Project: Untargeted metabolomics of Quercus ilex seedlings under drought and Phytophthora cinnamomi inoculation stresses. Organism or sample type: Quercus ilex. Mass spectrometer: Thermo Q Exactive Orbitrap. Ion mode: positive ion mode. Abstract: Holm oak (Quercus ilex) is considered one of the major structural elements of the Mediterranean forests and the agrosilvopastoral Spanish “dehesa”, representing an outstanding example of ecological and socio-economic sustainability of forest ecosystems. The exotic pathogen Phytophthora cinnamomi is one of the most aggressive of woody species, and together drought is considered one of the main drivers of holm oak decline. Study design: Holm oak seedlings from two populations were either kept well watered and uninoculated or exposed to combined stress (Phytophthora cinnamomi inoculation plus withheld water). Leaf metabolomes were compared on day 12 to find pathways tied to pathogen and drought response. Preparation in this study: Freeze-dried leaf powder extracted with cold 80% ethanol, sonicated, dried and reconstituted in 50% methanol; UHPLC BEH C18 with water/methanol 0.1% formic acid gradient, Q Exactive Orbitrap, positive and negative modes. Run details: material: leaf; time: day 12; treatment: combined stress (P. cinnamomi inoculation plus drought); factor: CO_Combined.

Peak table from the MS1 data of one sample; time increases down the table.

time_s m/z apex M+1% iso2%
29 432.170 2.0e6 - -
29 235.092 2.0e6 - -
29 161.080 1.7e6 - -
29 195.086 1.7e6 - -
29 208.081 1.5e6 - -
29 227.102 1.3e6 - -
29 87.044 1.2e7 - -
29 289.091 1.0e7 - -
29 395.115 8.8e6 - -
29 153.075 8.1e6 - -
29 113.023 7.4e6 - -
29 132.076 7.1e6 - -
29 264.107 6.9e6 - -
29 202.071 6.4e6 - -
29 271.081 5.8e6 - -
29 342.139 4.9e6 - -
29 135.065 4.8e6 - -
29 185.044 4.4e6 - -
29 337.111 4.3e6 - -
29 128.070 3.8e6 - -
29 257.112 3.7e6 - -
29 292.102 3.7e6 - -
29 368.155 3.7e6 - -
29 223.081 3.7e6 - -
29 105.054 3.6e6 - -
29 307.102 3.5e6 - -
29 141.054 3.3e6 - -
29 179.055 3.2e6 - -
29 269.086 3.1e6 - -
29 144.065 3.0e6 - -
29 178.071 2.9e6 - -
29 250.092 2.8e6 - -
29 259.081 2.8e6 - -
29 123.065 2.7e6 - -
29 110.060 2.4e6 - -
29 489.181 2.2e6 - -
29 309.118 2.2e6 - -
29 285.063 2.1e6 - -
29 305.134 2.1e6 - -
29 123.055 2.1e6 - -
29 161.044 2.1e6 - -
29 335.094 1.8e6 - -
29 223.092 1.6e6 - -
29 131.034 1.5e6 - -
29 184.071 1.4e6 - -
29 322.150 1.3e6 - -
29 191.102 1.2e7 - -
29 264.071 8.5e6 12 -
29 93.054 7.5e6 - -
29 159.028 7.1e6 - -
29 113.071 6.9e6 - -
29 141.018 6.9e6 - -
29 287.123 4.9e6 - -
29 322.142 4.4e6 - -
29 296.134 3.7e6 - -
29 458.186 3.4e6 - -
29 384.149 2.3e6 - -
29 255.097 2.3e6 - -
29 213.042 2.0e6 - -
29 75.044 1.9e6 - -
29 199.079 1.4e6 - -
29 123.044 1.3e6 - -
30 256.081 1.2e7 12 -
30 357.138 1.1e7 - -
30 131.118 8.7e6 - -
30 385.133 7.6e6 - -
30 162.112 7.1e6 - -
30 308.134 6.9e6 - -
30 253.103 4.7e6 - -
30 287.079 4.2e6 - -
30 186.076 3.7e6 - -
30 174.039 3.5e6 - -
30 190.107 3.3e6 - -
30 355.123 3.3e6 - -
30 114.091 3.1e6 - -
30 257.069 2.8e6 - -
30 260.112 2.2e6 - -
30 201.086 2.1e6 - -
30 199.071 2.0e6 - -
30 326.144 1.6e6 - -
30 168.065 1.4e6 - -
30 112.047 1.2e7 9 7
30 278.123 1.1e7 - -
30 146.044 1.0e7 - -
30 148.096 9.5e6 - -
30 306.093 9.0e6 20 -
30 113.059 8.1e6 - -
30 149.081 6.8e6 - -
30 300.155 6.5e6 - -
30 194.117 5.7e6 - -
30 174.112 5.6e6 - -
30 150.077 4.9e6 - -
30 215.139 4.9e6 - -
30 93.033 4.7e6 - -
30 259.128 4.4e6 - -
30 194.138 4.2e6 - -
30 205.118 4.2e6 - -
30 167.091 4.1e6 - -
30 314.091 4.1e6 - -
30 396.149 3.8e6 - -
30 137.059 3.5e6 - -
30 178.107 3.3e6 - -
30 249.071 3.3e6 - -
30 189.050 3.0e6 - -
30 244.092 3.0e6 - -
30 242.102 2.8e6 - -
30 74.096 2.6e6 - -
30 398.165 2.6e6 - -
30 189.123 2.5e6 - -
30 177.039 2.2e6 - -
30 293.243 2.2e6 - -
30 270.108 2.2e6 - -
30 134.059 2.1e6 - -
30 161.092 2.1e6 - -
30 125.071 2.0e6 - -
30 232.118 1.9e6 - -
30 883.206 1.9e6 - -
30 112.087 1.7e6 - -
30 172.096 1.7e6 - -
30 217.129 1.7e6 - -
30 219.086 1.7e6 - -
30 292.089 1.6e6 - -
30 465.066 1.6e6 - -
30 153.065 1.6e6 - -
30 607.207 1.5e6 - -
30 361.115 1.4e6 - -
30 208.117 1.3e6 - -
30 238.037 1.3e6 - -
30 219.134 1.3e6 - -
30 154.050 1.3e6 - -
30 131.070 1.2e7 - -
30 162.076 8.1e6 - -
30 199.063 6.8e6 - -
30 103.039 6.2e6 - -
30 167.037 6.1e6 - -
30 218.102 5.8e6 - -
30 197.048 5.7e6 - -
30 202.107 4.7e6 - -
30 156.065 4.7e6 - -
30 265.091 4.6e6 - -
30 220.118 4.1e6 - -
30 219.097 4.0e6 - -
30 205.082 3.6e6 - -
30 181.053 3.2e6 - -
30 359.100 2.9e6 - -
30 233.113 2.9e6 - -
30 227.058 2.9e6 - -
30 198.076 2.7e6 - -
30 192.050 2.6e6 - -
30 109.065 2.5e6 - -
30 497.092 2.3e6 - -
30 187.107 2.1e6 - -
30 190.071 1.9e6 - -
30 263.088 1.9e6 - -
30 345.121 1.9e6 - -
30 262.092 1.7e6 - -
30 230.113 1.6e6 - -
30 305.065 1.4e6 - -
30 158.117 1.3e6 - -
30 189.076 1.3e6 - -
30 403.126 1.3e6 - -
30 153.018 1.2e6 - -
30 867.212 5.9e6 63 15
30 241.074 5.8e6 - -
30 143.070 5.4e6 - -
30 268.103 5.0e6 - -
30 149.044 4.8e6 - -
30 289.069 4.4e6 - -
30 153.058 3.4e6 - -
30 71.049 2.3e6 - -
30 315.071 2.3e6 - -
30 119.034 2.0e6 - -
30 935.077 1.7e6 - -
30 109.031 1.5e6 - -
30 269.069 1.4e6 - -
30 312.129 1.4e6 - -
30 236.076 1.4e6 - -
30 158.154 1.3e6 - -
30 335.039 1.3e6 - -
30 373.115 1.3e6 - -
30 126.055 1.2e6 - -
30 178.122 1.2e6 - -
31 133.049 4.9e6 - -
31 125.023 3.3e6 - -
31 262.128 2.3e6 - -
31 372.149 2.1e6 - -
31 357.045 1.5e6 - -
31 280.139 9.1e6 12 -
31 153.054 3.0e6 - -
31 307.080 2.6e6 - -
31 226.128 2.5e6 - -
31 300.144 2.1e6 - -
31 649.218 1.5e6 - -
31 115.075 1.4e6 - -
31 426.045 1.4e6 - -
31 158.081 4.9e6 - -
31 274.092 4.4e6 - -
31 143.034 3.7e6 - -
31 131.010 3.3e6 - -
31 228.107 2.4e6 - -
